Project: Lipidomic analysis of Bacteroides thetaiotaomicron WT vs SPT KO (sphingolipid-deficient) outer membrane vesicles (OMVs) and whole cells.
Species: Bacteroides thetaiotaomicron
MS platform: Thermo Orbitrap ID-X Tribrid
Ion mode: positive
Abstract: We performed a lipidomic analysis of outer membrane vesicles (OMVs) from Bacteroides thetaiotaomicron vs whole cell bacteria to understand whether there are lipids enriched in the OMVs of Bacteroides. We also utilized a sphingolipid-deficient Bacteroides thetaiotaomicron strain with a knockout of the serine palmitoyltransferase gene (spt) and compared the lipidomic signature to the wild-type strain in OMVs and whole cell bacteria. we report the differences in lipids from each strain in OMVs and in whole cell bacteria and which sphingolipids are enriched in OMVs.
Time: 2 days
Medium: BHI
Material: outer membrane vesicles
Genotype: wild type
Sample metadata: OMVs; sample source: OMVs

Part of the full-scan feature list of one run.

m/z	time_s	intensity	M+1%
734.664	611	1.4e5	54
1072.308	611	1.3e5	-
712.682	611	6.5e4	49
584.561	612	1.0e5	38
589.517	612	1.0e5	53
672.627	612	2.2e5	55
650.645	612	7.5e4	47
635.645	612	6.8e4	54
522.525	614	1.1e5	35
708.614	614	5.2e4	-
527.480	614	2.2e5	36
505.498	614	1.9e5	35
1089.788	614	1.3e5	91
515.480	619	2.0e5	38
493.498	619	1.1e5	36
744.685	620	5.7e4	48
1260.966	620	9.2e4	-
553.496	620	1.3e5	46
531.514	620	7.6e4	-
696.687	621	2.8e5	55
698.255	621	1.8e5	54
548.540	621	7.7e4	41
689.569	621	8.5e4	44
1261.970	622	5.5e4	-
649.661	622	3.1e5	41
671.643	622	9.4e4	45
696.614	623	1.3e5	48
701.569	623	1.3e5	58
744.593	623	7.6e4	52
749.548	623	9.0e4	66
684.614	624	9.1e4	58
541.496	625	1.7e5	40
1067.644	625	5.8e4	86
519.514	626	1.1e5	30
536.540	626	8.6e4	-
715.585	626	6.3e4	44
710.629	627	6.3e4	43
1273.971	627	5.2e4	-
1274.982	629	1.1e5	79
1272.967	629	7.3e4	-
1012.305	629	5.9e4	90
732.684	629	5.4e4	-
922.291	629	9.2e4	70
762.695	630	9.7e4	42
567.511	632	5.6e4	36
741.600	633	6.1e4	-
529.496	633	3.2e5	34
507.514	633	1.5e5	38
524.540	633	5.6e4	-
791.496	634	2.0e5	-
617.548	634	1.2e5	43
612.593	634	8.6e4	41
1146.326	635	1.4e5	95
792.498	635	1.2e5	44
717.601	637	7.1e4	54
712.645	637	6.5e4	54
571.485	638	5.6e4	-
1288.998	638	7.8e4	83
746.700	639	1.4e5	56
724.718	639	1.0e5	42
726.483	639	5.6e4	-
366.882	641	1.1e5	-
689.428	642	2.5e5	45
882.722	642	5.3e4	84
750.661	642	8.0e4	-
667.446	642	7.9e4	-
755.616	642	7.8e4	59
538.556	642	5.1e4	-
581.527	643	1.4e5	46
434.869	643	6.8e4	-
559.545	643	6.2e4	-
731.438	643	5.9e4	-
708.800	643	5.3e4	-
576.572	643	1.0e5	44
521.529	644	1.2e5	40
543.511	644	2.2e5	39
677.692	644	7.3e4	44
738.661	644	1.3e5	46
743.617	644	1.3e5	51
731.616	645	6.0e4	51
306.893	645	5.7e4	-
805.512	646	5.9e4	-
726.661	646	5.2e4	68
360.865	647	1.1e5	-
564.572	647	1.4e5	-
547.545	647	1.1e5	38
569.527	648	2.2e5	44
531.511	648	7.4e4	39
760.715	648	6.3e4	-
781.632	650	5.0e4	52
772.274	651	1.5e5	-
773.275	651	1.4e5	62
769.632	652	2.4e5	59
764.677	652	1.8e5	62
819.791	653	8.1e4	-
1087.324	654	5.5e4	100
757.632	654	2.1e5	48
752.677	654	1.9e5	48
331.340	654	1.3e5	-
997.310	654	9.3e4	65
